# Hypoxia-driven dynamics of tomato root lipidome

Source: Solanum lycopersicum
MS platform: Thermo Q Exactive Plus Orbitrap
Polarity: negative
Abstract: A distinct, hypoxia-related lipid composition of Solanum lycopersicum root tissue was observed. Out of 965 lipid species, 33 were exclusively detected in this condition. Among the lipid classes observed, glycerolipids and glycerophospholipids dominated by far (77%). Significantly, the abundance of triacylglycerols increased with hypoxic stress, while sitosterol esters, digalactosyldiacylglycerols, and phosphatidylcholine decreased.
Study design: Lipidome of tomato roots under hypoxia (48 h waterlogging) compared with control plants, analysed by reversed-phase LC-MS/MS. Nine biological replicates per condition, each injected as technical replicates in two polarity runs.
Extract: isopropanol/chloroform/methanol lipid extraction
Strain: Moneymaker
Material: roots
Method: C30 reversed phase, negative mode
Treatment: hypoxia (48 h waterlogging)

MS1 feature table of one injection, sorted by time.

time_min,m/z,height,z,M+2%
11.38,118.9228,2.6e5,-,-
11.38,114.9327,2.5e5,-,-
11.38,134.8934,2.4e5,-,-
11.38,121.0281,2.4e5,-,-
11.38,145.9301,2.2e5,-,-
11.38,131.9144,1.6e5,-,-
11.38,146.9207,1.5e5,-,-
11.38,213.9102,1.1e5,-,-
11.38,146.9265,8.4e4,-,-
11.38,728.4781,8.0e4,1,-
11.38,210.9159,7.8e4,-,-
11.38,118.9351,7.4e4,-,-
11.38,190.9204,6.6e4,-,-
11.39,200.8582,2.0e5,-,-
11.39,817.5143,1.8e5,1,16
11.39,259.9006,1.2e5,-,-
11.41,113.9249,3.9e5,-,-
11.41,682.4877,8.1e4,-,-
11.42,258.9008,5.3e5,-,-
11.42,112.9458,1.4e5,-,-
11.42,303.8985,1.2e5,1,-
11.42,118.9255,1.2e5,-,-
11.42,160.9344,7.3e4,-,-
11.42,158.9682,6.7e4,-,-
11.43,113.9875,4.7e5,-,-
11.43,112.9450,1.4e5,-,-
11.43,112.9874,1.2e5,-,-
11.43,158.9896,8.7e4,-,-
11.43,257.9085,6.8e4,-,-
11.43,130.9277,1.6e5,-,-
11.43,750.5077,1.4e5,1,-
11.43,112.9801,1.4e5,-,-
11.43,199.8504,9.3e4,-,-
11.43,336.8557,6.4e4,-,-
11.43,162.8924,6.3e4,-,-
11.44,113.0235,1.6e5,-,-
11.44,112.9805,1.2e5,-,-
11.44,770.4984,1.0e5,1,-
11.45,796.5130,2.5e5,1,23
11.46,158.9898,9.2e4,-,-
11.48,248.9603,1.3e5,-,-
11.48,112.9808,8.9e4,-,-
11.50,116.9195,2.8e5,-,-
11.53,100.9321,4.9e5,-,-
11.54,826.4785,6.6e4,1,-
11.58,145.0494,1.5e5,-,-
11.64,889.5303,6.9e4,1,22
11.67,100.9321,3.7e5,-,-
11.67,145.0494,1.4e5,-,-
11.67,146.9225,9.6e4,-,-
11.68,145.9224,1.4e5,-,-
11.70,830.5726,7.6e4,1,-
11.73,100.9321,4.0e5,-,-
11.77,100.9321,5.1e5,-,-
11.77,889.5299,7.5e4,1,16
11.78,742.5478,5.6e5,1,12
11.78,935.5201,6.3e4,1,35
11.79,985.6105,4.5e5,1,22
11.81,856.5251,7.9e4,1,26
11.82,959.5949,4.5e5,1,19
11.82,720.4909,6.7e4,1,-
11.86,719.4874,1.6e5,-,-
11.87,117.9350,2.2e5,-,-
11.87,146.9224,1.0e5,-,-
11.88,669.4504,3.9e5,1,9
11.88,226.9781,6.8e4,-,-
11.88,116.9195,3.6e5,-,-
11.88,741.4717,1.1e5,1,-
11.88,715.4561,6.4e4,-,-
11.90,146.9221,9.5e4,-,-
11.91,116.9195,3.6e5,-,-
11.91,145.9224,2.9e5,-,-
11.91,784.5136,2.8e5,1,12
11.91,113.0229,1.2e5,-,-
11.91,112.9881,7.9e4,-,-
11.92,840.5455,3.1e5,1,14
11.92,113.9875,2.5e5,-,-
11.92,467.3296,9.2e4,1,32
11.92,112.9808,8.2e4,-,-
11.94,886.5355,3.3e5,1,19
11.94,758.4980,2.6e5,-,-
11.94,726.5504,1.0e5,1,-
11.94,146.9219,8.1e4,-,-
11.94,112.9800,7.0e4,-,-
11.95,767.5315,1.6e5,1,10
11.96,860.5376,1.7e5,-,-
11.98,759.5011,1.2e5,-,-
11.98,112.9883,6.9e4,-,-
11.99,116.9195,3.8e5,-,-
11.99,859.5342,3.7e5,-,-
11.99,142.9278,1.1e5,-,-
12.00,112.9799,6.7e4,-,-
12.06,951.2345,2.7e5,1,81
12.10,116.9195,2.9e5,-,-
12.13,134.8934,3.5e5,-,-
12.13,146.9225,9.8e4,-,-
12.14,136.8904,9.7e4,-,-
12.18,100.9321,5.5e5,-,-
12.18,838.4337,7.3e4,1,-
12.20,828.5628,4.0e5,1,12
12.20,116.9194,3.0e5,-,-
12.20,702.4983,7.6e4,-,-
12.22,760.5576,8.0e4,1,16
12.24,767.5313,6.1e4,1,-
12.26,845.4279,1.9e5,1,16
12.26,146.9223,1.0e5,-,-
12.28,598.5056,2.0e5,1,9
12.29,782.6381,5.4e5,1,13
12.29,743.5063,8.9e4,-,-
12.30,112.9800,6.2e4,-,-
12.31,666.4929,7.9e4,1,-
12.32,406.3409,1.4e5,1,-
12.33,595.4217,1.9e5,1,10
12.33,742.5026,1.9e5,-,-
12.33,113.0233,1.2e5,-,-
12.35,405.3374,4.6e5,-,-
12.35,116.9195,4.0e5,-,-
12.35,121.0281,2.1e5,-,-
12.36,753.5419,3.6e5,1,14
12.36,113.9875,3.3e5,-,-
12.36,145.0494,1.8e5,-,-
12.36,112.9461,8.5e4,-,-
12.37,710.4669,1.2e5,1,-
12.39,664.4773,1.9e5,1,-
12.39,596.4898,1.6e5,1,-
12.39,103.0386,1.1e5,-,-
12.40,113.9875,3.1e5,-,-
12.41,771.5186,1.7e5,-,-
12.41,112.9800,9.9e4,-,-
12.41,850.5436,9.7e4,-,-
12.41,756.5189,9.6e4,1,11
12.41,835.5584,7.2e4,1,16
12.43,113.0239,7.5e4,-,-
12.45,112.9800,1.1e5,-,-
12.49,113.9875,3.6e5,-,-
12.49,146.9224,1.2e5,-,-
12.50,973.6109,2.4e5,1,19
12.50,231.9313,1.6e5,-,-
12.51,756.5633,1.3e5,1,15
12.51,707.4874,9.9e4,1,-
12.52,859.5344,3.0e5,1,15
12.52,113.0228,1.6e5,-,-
12.55,117.9350,3.7e5,-,-
12.55,121.0281,2.2e5,-,-
12.56,112.9450,1.5e5,-,-
12.56,112.9802,1.5e5,-,-
12.57,776.5453,2.3e5,1,13
12.57,138.0184,1.2e5,-,-
12.57,798.5284,7.4e4,1,-
12.62,117.9350,4.4e5,-,-
12.62,148.9177,6.3e4,-,-
12.63,156.9800,4.4e5,-,-
12.63,226.9781,4.0e5,1,-
12.63,160.9728,2.6e5,-,-
12.63,133.9223,2.3e5,-,-
12.63,117.9177,1.7e5,-,-
12.63,764.5235,1.5e5,1,-
12.63,145.9301,1.3e5,-,-
12.63,683.4660,1.2e5,1,-
12.63,118.9255,9.6e4,-,-
12.63,213.9102,8.0e4,1,-
12.63,873.5499,6.4e4,1,-
12.63,786.5740,1.1e5,1,18
12.63,303.8985,6.3e4,1,-
12.65,117.9273,3.7e5,-,-
12.65,159.9778,2.8e5,-,-
12.65,101.9323,1.7e5,1,-
12.65,160.9782,8.7e4,-,-
12.66,145.9225,5.5e5,-,-
12.66,142.9278,2.3e5,-,-
12.66,118.9229,1.6e5,-,-
12.66,130.9277,1.1e5,-,-
12.67,189.9204,3.4e5,-,-
12.67,114.9327,1.9e5,-,-
12.67,112.9448,1.4e5,-,-
12.67,200.8582,1.2e5,-,-
12.68,772.5138,3.1e5,1,12
12.68,113.9249,2.9e5,-,-
12.68,219.8782,1.1e5,-,-
12.68,134.9206,7.1e4,-,-
12.68,131.9144,1.2e5,-,-
12.68,739.5409,1.2e5,-,-
12.69,117.9350,4.1e5,-,-
12.69,258.9008,3.5e5,-,-
12.69,142.9278,2.2e5,-,-
12.69,160.9173,1.1e5,-,-
12.69,112.9874,1.1e5,-,-
12.69,216.8791,9.6e4,-,-
12.70,784.5139,1.8e5,-,-
12.70,112.9800,1.4e5,-,-
12.70,259.9007,7.7e4,-,-
12.70,681.4201,7.3e4,1,-
12.70,136.8904,7.1e4,-,-
12.71,112.9459,1.4e5,-,-
12.72,113.9875,4.5e5,-,-
12.72,103.0386,1.2e5,-,-
12.72,218.8774,6.7e4,-,-
12.73,752.5239,4.1e5,1,-
12.73,793.5146,1.5e5,1,16
12.73,220.8770,1.1e5,-,-
12.73,158.9898,7.7e4,-,-
12.74,121.0282,2.4e5,1,-
12.74,113.0234,1.6e5,-,-
12.74,785.5175,1.1e5,-,-
12.74,112.9444,1.0e5,-,-
12.76,774.5734,6.2e4,1,-
12.77,248.9603,9.8e4,-,-
12.78,112.9809,8.2e4,-,-
12.79,113.0225,1.1e5,-,-
12.86,117.9350,1.3e5,-,-
12.87,121.0281,1.6e5,-,-
12.90,131.0337,8.1e4,-,-
12.92,145.0495,1.6e5,-,-
12.92,728.5150,1.3e5,1,-
12.92,764.5459,1.2e5,1,-
12.92,113.0231,8.8e4,-,-
12.92,475.3793,7.2e4,1,-
12.95,806.5723,6.1e4,1,-
12.98,113.0232,7.3e4,-,-
12.99,805.5699,3.6e5,-,-
12.99,742.5369,6.9e4,-,-
13.02,219.1750,9.1e4,1,-
13.04,132.9222,5.5e5,-,-
13.05,891.5449,9.4e4,1,19
13.06,689.4956,1.6e5,1,-
13.09,688.4924,4.3e5,-,-
13.09,767.5313,6.7e4,-,-
13.10,797.5423,7.3e4,1,23
13.14,138.0184,8.1e4,1,-
13.17,790.5610,2.9e5,1,-
13.17,113.9875,2.7e5,-,-
13.18,121.0282,1.8e5,-,-
13.19,112.9809,9.9e4,-,-
13.20,116.9195,1.9e5,-,-
13.21,565.5099,8.8e4,1,-
13.22,159.9746,3.3e5,-,-
13.23,574.5325,4.7e5,-,-
13.23,397.3687,1.1e5,-,-
13.23,529.5307,8.7e4,1,-
13.24,100.9321,4.3e5,-,-
13.24,642.5201,1.9e5,-,-
13.26,117.9350,1.7e5,-,-
13.26,592.5289,1.3e5,1,11
13.26,600.5213,7.4e4,1,13
13.27,987.6266,2.1e5,1,23
13.27,717.4718,1.7e5,1,10
13.29,112.9455,1.0e5,-,-
13.30,113.9875,3.6e5,-,-
13.30,798.6079,2.2e5,1,-
13.30,226.9781,1.0e5,-,-
13.30,812.5452,9.6e4,-,-
13.30,786.5739,9.5e4,1,-
13.30,697.4819,9.1e4,1,-
13.30,158.9898,7.4e4,-,-
13.33,121.0281,1.8e5,-,-
13.33,112.9462,8.6e4,-,-
13.33,112.9874,7.3e4,-,-
13.33,116.9195,3.6e5,1,20
13.33,580.4947,1.1e5,1,10
13.34,146.9224,1.1e5,-,-
13.34,648.4821,6.7e4,1,-
13.35,117.9350,2.0e5,-,-
13.35,142.9278,1.1e5,-,-
13.37,113.0230,1.3e5,-,-
13.40,220.8770,9.7e4,-,-
13.42,218.8774,6.3e4,-,-
13.42,797.6045,4.7e5,-,-
13.42,116.9195,3.3e5,-,-
13.42,117.9350,2.2e5,-,-
13.42,145.0495,1.8e5,-,-
13.42,103.0386,1.0e5,-,-
13.42,807.5301,9.6e4,1,17
13.42,146.9222,9.1e4,-,-
13.46,598.5051,6.4e4,1,-
13.47,861.5501,1.4e5,1,16
13.48,113.0232,9.2e4,-,-
13.50,854.5921,1.1e5,1,19
13.50,146.9224,9.2e4,-,-
13.50,662.5006,6.2e4,-,-
13.50,100.9321,5.8e5,-,-
13.50,116.9195,2.9e5,-,-
13.50,134.8934,1.7e5,-,-
13.50,219.8782,9.4e4,-,-
13.50,714.4556,7.9e4,1,-
13.52,814.4338,1.1e5,-,-
13.53,146.9224,8.5e4,-,-
13.56,815.4359,6.2e4,1,-
13.58,113.0228,8.9e4,-,-
13.59,100.9322,5.3e5,-,-
13.59,113.0233,8.8e4,-,-
13.59,113.9875,2.0e5,-,-
13.59,117.9350,1.8e5,-,-
13.60,103.0386,9.4e4,-,-
13.62,116.9197,2.4e5,-,-
13.62,113.9875,2.3e5,-,-
13.64,112.9803,7.2e4,-,-
13.65,113.0230,1.1e5,-,-
13.66,112.9803,7.3e4,-,-
13.69,702.5083,8.9e4,1,-
13.70,748.5218,3.0e5,1,-
13.71,112.9449,7.3e4,-,-
13.73,113.0226,9.0e4,-,-
13.74,116.9198,1.8e5,-,-
13.74,774.5377,1.7e5,-,-
13.75,773.5342,3.6e5,-,-
13.75,112.9803,7.8e4,-,-
13.76,113.0233,1.0e5,-,-
13.78,100.9321,4.3e5,-,-
13.78,861.5501,3.6e5,1,-
13.79,975.6263,2.1e5,1,21
13.82,145.0495,1.7e5,-,-
13.83,800.5451,1.1e5,-,-
13.83,113.0227,1.1e5,-,-
13.83,146.9225,1.0e5,-,-
13.84,248.9603,1.3e5,1,-
13.85,134.8934,2.1e5,-,-
13.85,987.6264,9.3e4,1,21
13.89,117.9350,2.6e5,-,-
13.89,113.0231,1.4e5,-,-
13.89,112.9802,1.0e5,-,-
13.89,146.9221,1.0e5,-,-
13.92,117.9177,1.2e5,-,-
13.92,103.0386,1.0e5,-,-
13.92,158.9897,7.4e4,-,-
13.93,116.9196,4.0e5,-,-
13.93,117.9350,2.7e5,-,-
13.93,138.0184,1.1e5,1,-
13.94,849.5500,3.1e5,1,15
13.95,112.9458,1.1e5,-,-
13.95,146.9223,1.1e5,-,-
13.95,113.0240,9.6e4,-,-
13.97,116.9195,4.3e5,-,-
13.97,112.9804,1.1e5,-,-
13.99,837.5738,8.5e4,1,23
13.99,443.3532,8.0e4,1,-
14.00,708.5460,9.9e4,-,-
14.02,112.9802,1.4e5,-,-
14.03,766.5395,2.9e5,1,17
14.03,112.9874,1.1e5,-,-
14.03,158.9897,8.7e4,-,-
14.04,117.9350,3.2e5,-,-
14.04,786.5294,2.8e5,1,15
14.04,112.9450,1.5e5,-,-
14.05,685.4816,1.8e5,1,13
14.06,116.9195,5.4e5,1,-
14.06,226.9781,3.9e5,1,-
14.06,142.9278,1.9e5,-,-
14.06,200.8582,6.9e4,-,-
14.07,156.9800,3.2e5,-,-
14.07,113.0234,1.9e5,-,-
14.07,145.0495,1.8e5,-,-
14.07,258.9007,1.8e5,-,-
14.07,117.9177,1.4e5,-,-
14.07,114.9884,9.9e4,-,-
14.07,213.9102,6.9e4,-,-
14.08,103.0386,1.1e5,-,-
14.08,160.9173,8.1e4,-,-
14.09,133.9223,1.9e5,-,-
14.09,112.9883,1.5e5,-,-
14.09,160.9782,8.4e4,-,-
14.10,113.9875,4.7e5,-,-
14.10,160.9728,1.9e5,-,-
14.15,113.9875,4.0e5,-,-
14.16,112.9805,1.1e5,-,-
14.16,113.0220,8.8e4,-,-
14.16,116.9195,4.6e5,-,-
14.17,112.9460,1.1e5,-,-
14.17,158.9897,6.6e4,-,-
14.19,112.9800,1.0e5,-,-
14.21,451.4156,1.1e5,-,-
14.22,735.5186,5.4e5,1,11
14.22,134.8934,2.1e5,-,-
14.22,113.0238,1.2e5,-,-
14.22,112.9803,1.1e5,-,-
14.22,136.8904,6.9e4,-,-
14.23,113.9875,3.6e5,-,-
14.23,117.9350,2.4e5,-,-
14.24,116.9195,3.6e5,-,-
14.27,146.9221,8.4e4,-,-
14.30,117.9350,2.2e5,-,-
14.32,773.5340,1.6e5,1,15
14.32,112.9450,1.2e5,-,-
14.33,567.3822,1.8e5,1,25
14.35,702.5083,3.1e5,1,9
14.35,778.5605,8.4e4,1,-
14.36,116.9195,4.5e5,-,-
14.36,117.9350,3.1e5,-,-
14.36,766.5394,8.1e4,-,-
14.37,112.9801,1.2e5,-,-
14.39,226.9781,1.9e5,1,-
14.41,754.5395,3.8e5,-,-
14.41,112.9805,1.5e5,-,-
14.41,112.9883,1.3e5,-,-
14.41,146.9225,1.0e5,-,-
14.41,131.0337,9.4e4,-,-
14.42,113.9875,4.4e5,-,-
14.42,147.9200,6.5e4,-,-
14.43,650.4978,6.5e4,1,-
14.44,799.5580,3.7e5,1,14
14.44,761.5341,2.6e5,-,-
